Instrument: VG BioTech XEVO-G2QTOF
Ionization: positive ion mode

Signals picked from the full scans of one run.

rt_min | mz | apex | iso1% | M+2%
6.60 | 160.094 | 1.1e2 | - | -
6.61 | 619.320 | 2.6e2 | - | -
6.61 | 557.254 | 2.6e2 | - | -
6.61 | 130.051 | 1.9e2 | - | -
6.61 | 531.236 | 1.7e2 | - | -
6.61 | 326.084 | 1.6e2 | - | -
6.61 | 128.951 | 1.4e2 | - | -
6.61 | 497.197 | 1.3e2 | - | -
6.62 | 530.241 | 4.6e2 | - | -
6.62 | 551.168 | 3.7e2 | - | -
6.62 | 475.178 | 3.1e2 | - | -
6.62 | 451.211 | 3.0e2 | - | -
6.62 | 558.263 | 3.0e2 | - | -
6.62 | 316.111 | 2.6e2 | 66 | -
6.62 | 558.287 | 1.5e2 | - | -
6.64 | 324.100 | 2.7e2 | - | -
6.64 | 303.579 | 2.0e2 | - | -
6.64 | 567.150 | 1.9e2 | - | -
6.64 | 566.169 | 1.5e2 | - | -
6.64 | 1082.338 | 1.5e2 | - | -
6.67 | 553.240 | 3.6e2 | - | -
6.67 | 555.154 | 3.4e2 | - | -
6.67 | 537.231 | 2.0e2 | - | -
6.67 | 295.585 | 1.1e2 | - | -
6.71 | 130.048 | 2.1e2 | - | -
6.71 | 494.183 | 3.1e2 | - | -
6.71 | 547.200 | 2.8e2 | - | -
6.72 | 648.210 | 2.1e2 | - | -
6.73 | 530.241 | 2.5e2 | 38 | -
6.73 | 147.930 | 1.2e2 | - | -
6.74 | 503.227 | 1.9e2 | - | -
6.74 | 503.210 | 4.6e2 | - | -
6.74 | 513.224 | 2.3e2 | - | -
6.74 | 557.256 | 2.0e2 | - | -
6.74 | 580.169 | 1.2e2 | - | -
6.74 | 139.111 | 1.2e2 | - | -
6.75 | 188.959 | 1.1e2 | - | -
6.75 | 616.293 | 2.7e2 | - | -
6.75 | 542.219 | 1.9e2 | - | -
6.75 | 540.236 | 1.8e2 | - | -
6.75 | 523.201 | 1.7e2 | - | -
6.76 | 535.238 | 2.5e2 | - | -
6.76 | 530.249 | 1.6e2 | - | -
6.76 | 113.016 | 1.2e2 | - | -
6.76 | 449.106 | 2.1e2 | 27 | -
6.76 | 537.191 | 1.9e2 | - | -
6.76 | 153.130 | 1.1e2 | - | -
6.76 | 563.205 | 1.1e2 | - | -
6.77 | 542.230 | 2.5e2 | - | -
6.77 | 586.279 | 3.4e2 | - | -
6.77 | 558.271 | 2.8e2 | 29 | -
6.77 | 595.254 | 2.1e2 | - | -
6.77 | 224.164 | 1.4e2 | - | -
6.77 | 435.254 | 1.4e2 | - | -
6.78 | 516.266 | 2.5e2 | - | -
6.78 | 110.019 | 2.4e2 | - | -
6.79 | 523.214 | 3.8e2 | - | -
6.79 | 544.290 | 3.4e2 | - | -
6.79 | 186.984 | 1.8e2 | - | -
6.79 | 537.199 | 1.7e2 | - | -
6.79 | 625.165 | 1.4e2 | - | -
6.79 | 299.646 | 1.1e2 | - | -
6.80 | 481.231 | 3.6e2 | - | -
6.80 | 528.188 | 3.1e2 | - | -
6.80 | 184.990 | 2.2e2 | - | -
6.80 | 171.146 | 1.3e2 | - | -
6.80 | 111.522 | 2.5e2 | - | -
6.80 | 142.127 | 1.3e2 | - | -
6.81 | 516.257 | 4.0e2 | - | -
6.81 | 481.211 | 3.2e2 | - | -
6.81 | 441.304 | 1.8e2 | - | -
6.81 | 90.505 | 2.5e2 | - | -
6.81 | 130.966 | 2.0e2 | - | -
6.81 | 102.034 | 1.4e2 | - | -
6.81 | 184.985 | 2.6e2 | - | -
6.81 | 130.050 | 1.9e2 | - | -
6.81 | 616.291 | 1.4e2 | - | -
6.81 | 176.089 | 1.1e2 | - | -
6.82 | 537.190 | 2.0e2 | - | -
6.82 | 186.959 | 1.9e2 | - | -
6.82 | 89.506 | 1.3e2 | - | -
6.82 | 190.958 | 1.2e2 | - | -
6.82 | 441.293 | 1.9e2 | - | -
6.83 | 112.518 | 2.0e2 | - | -
6.83 | 510.175 | 1.7e2 | - | -
6.83 | 579.193 | 1.6e2 | - | -
6.83 | 403.231 | 1.5e2 | - | -
6.85 | 607.163 | 2.2e2 | - | -
6.86 | 510.195 | 2.8e2 | 40 | -
6.86 | 293.213 | 1.4e2 | - | -
6.86 | 183.137 | 1.4e2 | - | -
6.86 | 497.221 | 1.3e2 | - | -
6.86 | 393.243 | 4.7e2 | - | -
6.86 | 449.113 | 1.8e2 | - | -
6.86 | 501.196 | 1.5e2 | - | -
6.87 | 421.235 | 4.0e2 | - | -
6.87 | 586.226 | 3.4e2 | - | -
6.87 | 355.094 | 1.2e2 | - | -
6.88 | 648.205 | 1.6e2 | - | -
6.88 | 453.346 | 1.5e2 | - | -
6.88 | 171.140 | 1.3e2 | - | -
6.88 | 614.260 | 1.1e2 | - | -
6.88 | 587.247 | 1.3e2 | - | -
6.88 | 618.311 | 1.2e2 | - | -
6.88 | 631.288 | 2.1e2 | - | -
6.88 | 223.986 | 1.7e2 | - | -
6.88 | 619.314 | 1.2e2 | - | -
6.88 | 422.242 | 1.2e2 | - | -
6.88 | 471.338 | 1.1e2 | - | -
6.89 | 184.982 | 2.2e2 | - | -
6.89 | 169.976 | 1.8e2 | - | -
6.89 | 584.282 | 1.2e2 | - | -
6.89 | 211.172 | 1.3e2 | - | -
6.90 | 224.166 | 1.6e2 | - | -
6.90 | 689.383 | 1.5e2 | - | -
6.90 | 90.508 | 1.4e2 | - | -
6.90 | 632.276 | 1.3e2 | - | -
6.90 | 147.080 | 1.2e2 | - | -
6.90 | 228.195 | 4.5e2 | - | -
6.90 | 423.298 | 2.2e2 | - | -
6.90 | 199.128 | 1.9e2 | - | -
6.90 | 113.018 | 1.6e2 | - | -
6.90 | 154.987 | 1.1e2 | - | -
6.91 | 405.285 | 2.3e2 | - | -
6.91 | 421.242 | 2.2e2 | - | -
6.91 | 309.221 | 1.4e2 | - | -
6.91 | 654.329 | 1.2e2 | - | -
6.92 | 423.289 | 4.5e2 | - | -
6.92 | 690.366 | 2.5e2 | - | -
6.92 | 653.342 | 2.2e2 | - | -
6.92 | 668.222 | 1.8e2 | - | -
6.92 | 406.279 | 1.8e2 | - | -
6.92 | 424.285 | 1.5e2 | - | -
6.92 | 181.121 | 1.8e2 | - | -
6.92 | 327.231 | 1.6e2 | - | -
6.92 | 691.358 | 1.2e2 | - | -
6.93 | 224.164 | 1.8e2 | - | -
6.93 | 535.227 | 2.6e2 | - | -
6.93 | 668.234 | 1.4e2 | - | -
6.94 | 449.104 | 2.1e2 | - | -
6.94 | 405.286 | 1.9e2 | - | -
6.94 | 424.294 | 1.1e2 | - | -
6.95 | 479.243 | 1.4e2 | - | -
6.95 | 455.277 | 1.8e2 | - | -
6.95 | 565.214 | 1.3e2 | - | -
6.95 | 130.046 | 1.2e2 | - | -
6.96 | 142.124 | 2.2e2 | - | -
6.96 | 648.216 | 1.4e2 | - | -
6.96 | 671.339 | 1.6e2 | - | -
6.96 | 677.258 | 1.6e2 | - | -
6.96 | 195.988 | 1.2e2 | - | -
6.96 | 295.222 | 1.6e2 | - | -
6.96 | 160.096 | 1.4e2 | - | -
6.97 | 534.217 | 3.5e2 | - | -
6.97 | 648.205 | 1.6e2 | - | -
6.97 | 169.978 | 1.4e2 | - | -
6.97 | 171.992 | 1.4e2 | - | -
6.97 | 141.958 | 1.2e2 | - | -
6.98 | 110.019 | 2.6e2 | - | -
6.98 | 171.145 | 1.8e2 | - | -
6.98 | 158.002 | 1.7e2 | - | -
6.98 | 579.193 | 1.3e2 | - | -
6.98 | 678.259 | 1.8e2 | - | -
6.98 | 169.975 | 1.5e2 | - | -
6.98 | 156.990 | 1.2e2 | - | -
6.98 | 186.978 | 1.3e2 | - | -
6.99 | 186.957 | 2.1e2 | - | -
6.99 | 677.267 | 2.8e2 | - | -
6.99 | 253.211 | 1.4e2 | - | -
6.99 | 184.981 | 1.4e2 | - | -
7.00 | 528.187 | 1.2e2 | - | -
7.02 | 251.139 | 2.6e2 | - | -
7.02 | 154.990 | 1.4e2 | - | -
7.02 | 113.015 | 1.4e2 | - | -
7.02 | 102.036 | 1.2e2 | - | -
7.03 | 184.985 | 2.5e2 | - | -
7.03 | 102.033 | 1.3e2 | - | -
7.03 | 197.150 | 1.2e2 | - | -
7.04 | 176.088 | 1.6e2 | - | -
7.04 | 625.158 | 1.2e2 | - | -
7.04 | 527.190 | 3.4e2 | - | -
7.04 | 455.273 | 1.5e2 | - | -
7.04 | 405.290 | 1.9e2 | - | -
7.05 | 405.278 | 3.8e2 | 34 | -
7.05 | 111.520 | 2.0e2 | - | -
7.05 | 140.996 | 1.5e2 | - | -
7.05 | 183.140 | 1.4e2 | - | -
7.05 | 147.073 | 1.2e2 | - | -
7.05 | 1083.042 | 1.1e2 | - | -
7.05 | 102.031 | 1.5e2 | - | -
7.05 | 112.518 | 1.4e2 | - | -
7.05 | 147.930 | 1.4e2 | - | -
7.05 | 148.060 | 1.3e2 | - | -
7.05 | 185.156 | 1.2e2 | - | -
7.06 | 441.297 | 1.8e2 | - | -
7.06 | 185.148 | 1.1e2 | - | -
7.06 | 163.038 | 3.6e2 | - | -
7.06 | 324.213 | 2.4e2 | - | -
7.06 | 186.953 | 2.1e2 | - | -
7.06 | 99.512 | 1.3e2 | - | -
7.06 | 675.262 | 1.2e2 | - | -
7.06 | 128.106 | 1.1e2 | - | -
7.06 | 521.248 | 3.4e2 | 34 | -
7.06 | 130.966 | 1.9e2 | - | -
7.07 | 521.265 | 3.3e2 | - | -
7.07 | 293.213 | 2.2e2 | - | -
7.07 | 355.097 | 2.1e2 | - | -
7.07 | 648.213 | 1.9e2 | - | -
7.07 | 558.251 | 1.6e2 | - | -
7.07 | 324.225 | 1.6e2 | - | -
7.07 | 423.300 | 1.5e2 | - | -
7.07 | 147.077 | 1.2e2 | - | -
7.07 | 449.108 | 3.0e2 | - | -
7.07 | 130.051 | 1.8e2 | - | -
7.07 | 185.151 | 1.2e2 | - | -
7.08 | 214.085 | 2.1e2 | - | -
7.08 | 160.097 | 1.5e2 | - | -
7.08 | 503.243 | 1.3e2 | - | -
7.08 | 165.125 | 1.3e2 | - | -
7.08 | 186.962 | 1.3e2 | - | -
7.08 | 153.129 | 2.3e2 | - | -
7.08 | 184.987 | 2.2e2 | - | -
7.08 | 113.018 | 2.0e2 | - | -
7.08 | 406.277 | 1.4e2 | - | -
7.08 | 295.229 | 1.4e2 | - | -
7.08 | 91.502 | 1.3e2 | - | -
7.09 | 139.994 | 1.3e2 | - | -
7.09 | 139.987 | 2.2e2 | - | -
7.09 | 171.144 | 1.2e2 | - | -
7.09 | 558.264 | 1.2e2 | - | -
7.09 | 527.199 | 3.9e2 | - | -
7.09 | 539.277 | 2.7e2 | - | -
7.09 | 214.091 | 2.4e2 | - | -
7.09 | 423.285 | 1.9e2 | - | -
7.09 | 188.957 | 1.4e2 | - | -
7.10 | 163.042 | 2.9e2 | - | -
7.10 | 183.136 | 2.0e2 | - | -
7.10 | 549.205 | 1.7e2 | - | -
7.10 | 153.128 | 1.6e2 | - | -
7.10 | 169.973 | 1.1e2 | - | -
7.11 | 184.984 | 2.3e2 | - | -
7.11 | 167.142 | 1.8e2 | - | -
7.11 | 90.506 | 3.6e2 | - | -
7.11 | 130.047 | 2.0e2 | - | -
7.12 | 149.930 | 1.9e2 | - | -
7.12 | 102.034 | 1.4e2 | - | -
7.12 | 163.038 | 4.2e2 | - | -
7.12 | 142.123 | 4.0e2 | - | -
7.12 | 355.103 | 1.5e2 | - | -
7.12 | 142.119 | 2.2e2 | - | -
7.12 | 648.201 | 1.7e2 | - | -
7.12 | 609.159 | 1.1e2 | - | -
7.13 | 130.049 | 2.3e2 | - | -
7.13 | 625.155 | 1.2e2 | - | -
7.14 | 165.982 | 1.1e2 | - | -
7.14 | 171.150 | 1.5e2 | - | -
7.15 | 130.968 | 1.8e2 | - | -
7.15 | 139.992 | 1.6e2 | - | -
7.15 | 169.976 | 1.5e2 | - | -
7.15 | 148.063 | 1.1e2 | - | -
7.15 | 163.043 | 2.6e2 | - | -
7.15 | 183.140 | 1.2e2 | - | -
7.16 | 147.077 | 1.9e2 | - | -
7.16 | 529.190 | 3.0e2 | - | -
7.16 | 537.215 | 1.4e2 | - | -
7.16 | 148.059 | 1.4e2 | - | -
7.17 | 529.181 | 2.7e2 | - | -
7.17 | 186.955 | 1.8e2 | - | -
7.17 | 590.213 | 1.2e2 | - | -
7.17 | 295.228 | 1.1e2 | - | -
7.17 | 90.506 | 3.0e2 | - | -
7.17 | 128.111 | 1.7e2 | - | -
7.17 | 507.297 | 1.3e2 | - | -
7.17 | 176.094 | 1.3e2 | - | -
7.18 | 223.988 | 1.5e2 | - | -
7.18 | 648.197 | 1.4e2 | - | -
7.20 | 186.959 | 2.0e2 | - | -
7.20 | 90.509 | 1.5e2 | - | -
7.20 | 527.200 | 1.5e2 | - | -
7.21 | 355.097 | 2.3e2 | - | -
7.21 | 169.979 | 1.5e2 | - | -
7.21 | 182.961 | 1.5e2 | - | -
7.22 | 128.951 | 1.4e2 | - | -
7.22 | 130.962 | 1.2e2 | - | -
7.22 | 199.174 | 1.5e2 | - | -
7.22 | 185.152 | 1.3e2 | - | -
7.22 | 251.139 | 2.3e2 | - | -
7.22 | 648.208 | 1.8e2 | - | -
7.22 | 160.092 | 1.3e2 | - | -
7.22 | 523.215 | 1.2e2 | - | -
7.22 | 195.993 | 1.2e2 | - | -
7.23 | 139.988 | 2.1e2 | - | -
7.23 | 169.976 | 1.6e2 | - | -
7.23 | 468.234 | 1.6e2 | - | -
7.23 | 467.246 | 4.0e2 | - | -
7.23 | 167.143 | 2.4e2 | - | -
7.23 | 527.188 | 2.4e2 | - | -
7.23 | 190.957 | 1.3e2 | - | -
7.23 | 147.077 | 1.1e2 | - | -
7.24 | 111.521 | 2.2e2 | - | -
7.24 | 199.168 | 1.7e2 | - | -
7.24 | 467.237 | 3.9e2 | - | -
7.24 | 91.506 | 1.6e2 | - | -
7.24 | 525.219 | 1.5e2 | - | -
7.24 | 156.991 | 1.5e2 | - | -
7.24 | 176.096 | 1.4e2 | - | -
7.24 | 530.305 | 1.2e2 | - | -
7.25 | 184.984 | 2.9e2 | - | -
7.25 | 102.034 | 1.7e2 | - | -
7.25 | 253.212 | 1.5e2 | - | -
7.25 | 527.177 | 1.4e2 | - | -
7.26 | 468.248 | 1.1e2 | - | -
7.26 | 89.505 | 1.2e2 | - | -
7.28 | 251.137 | 2.0e2 | - | -
7.28 | 131.531 | 1.2e2 | - | -
7.28 | 112.518 | 1.4e2 | - | -
7.28 | 160.096 | 1.1e2 | - | -
7.28 | 99.080 | 1.1e2 | - | -
7.29 | 110.019 | 3.6e2 | - | -
7.29 | 147.929 | 1.2e2 | - | -
7.30 | 204.136 | 2.2e2 | - | -
7.30 | 449.105 | 2.1e2 | - | -
7.30 | 153.130 | 1.7e2 | - | -
7.30 | 223.993 | 1.4e2 | - | -
7.30 | 154.992 | 1.3e2 | - | -
7.30 | 355.105 | 1.6e2 | - | -
7.30 | 690.355 | 2.0e2 | - | -
7.30 | 90.509 | 1.3e2 | - | -
7.31 | 188.957 | 1.8e2 | - | -
7.31 | 111.518 | 1.5e2 | - | -
7.31 | 140.996 | 1.5e2 | - | -
7.31 | 160.094 | 1.2e2 | - | -
7.31 | 149.932 | 1.4e2 | - | -
7.31 | 171.150 | 1.4e2 | - | -
7.31 | 182.987 | 1.3e2 | - | -
7.31 | 355.092 | 1.2e2 | - | -
7.32 | 689.337 | 2.9e2 | - | -
7.32 | 186.955 | 2.2e2 | - | -
7.32 | 113.016 | 1.8e2 | - | -
7.32 | 253.217 | 1.7e2 | - | -
7.32 | 228.269 | 1.6e2 | - | -
7.32 | 355.098 | 1.5e2 | - | -
7.32 | 197.154 | 1.1e2 | - | -
7.32 | 691.375 | 2.7e2 | - | -
7.32 | 269.212 | 1.4e2 | - | -
7.33 | 184.986 | 4.2e2 | - | -
7.33 | 689.358 | 3.3e2 | - | -
7.33 | 111.521 | 2.7e2 | - | -
7.33 | 691.363 | 2.3e2 | - | -
7.33 | 441.294 | 1.8e2 | - | -
7.33 | 171.143 | 1.4e2 | - | -
7.33 | 441.311 | 1.3e2 | - | -
7.33 | 516.264 | 1.3e2 | - | -
7.33 | 186.980 | 1.2e2 | - | -
7.34 | 147.078 | 1.5e2 | - | -
7.34 | 128.947 | 1.5e2 | - | -
7.34 | 230.246 | 2.1e2 | - | -
7.34 | 102.034 | 2.0e2 | - | -
7.34 | 443.318 | 1.7e2 | - | -
7.35 | 153.129 | 1.9e2 | - | -
7.35 | 293.211 | 1.6e2 | - | -
7.37 | 648.209 | 2.0e2 | - | -
7.37 | 527.206 | 1.3e2 | - | -
7.38 | 251.140 | 2.6e2 | - | -
7.39 | 199.172 | 1.4e2 | - | -
7.39 | 188.960 | 1.2e2 | - | -
7.39 | 449.106 | 3.0e2 | - | -
7.39 | 635.327 | 2.6e2 | - | -
7.40 | 90.505 | 3.4e2 | - | -
7.40 | 527.199 | 2.1e2 | - | -
7.40 | 130.965 | 2.0e2 | - | -
7.41 | 186.955 | 1.7e2 | - | -
7.41 | 158.000 | 1.7e2 | - | -
7.41 | 128.106 | 1.1e2 | - | -
7.42 | 153.125 | 1.4e2 | - | -
7.42 | 128.952 | 1.4e2 | - | -
7.42 | 113.017 | 1.9e2 | - | -
7.42 | 186.983 | 1.7e2 | - | -
7.42 | 178.061 | 1.4e2 | - | -
7.42 | 539.264 | 1.3e2 | - | -
7.42 | 190.957 | 1.3e2 | - | -
7.42 | 147.929 | 1.2e2 | - | -
7.43 | 140.996 | 1.6e2 | - | -
7.43 | 527.181 | 1.5e2 | - | -
7.43 | 449.120 | 1.1e2 | - | -
7.45 | 224.163 | 2.5e2 | - | -
7.45 | 223.092 | 1.6e2 | - | -
7.45 | 156.988 | 1.6e2 | - | -
7.45 | 505.190 | 1.6e2 | - | -
7.45 | 245.078 | 1.4e2 | - | -
7.46 | 153.128 | 2.0e2 | - | -
7.46 | 1120.611 | 1.3e2 | - | -
7.47 | 512.307 | 3.1e2 | 32 | -
7.47 | 449.111 | 1.5e2 | - | -
7.47 | 147.075 | 1.4e2 | - | -
7.47 | 512.302 | 3.3e2 | - | -
7.48 | 450.225 | 2.0e2 | - | -
7.48 | 1120.361 | 1.5e2 | - | -
7.48 | 89.506 | 1.2e2 | - | -
7.48 | 130.968 | 1.8e2 | - | -
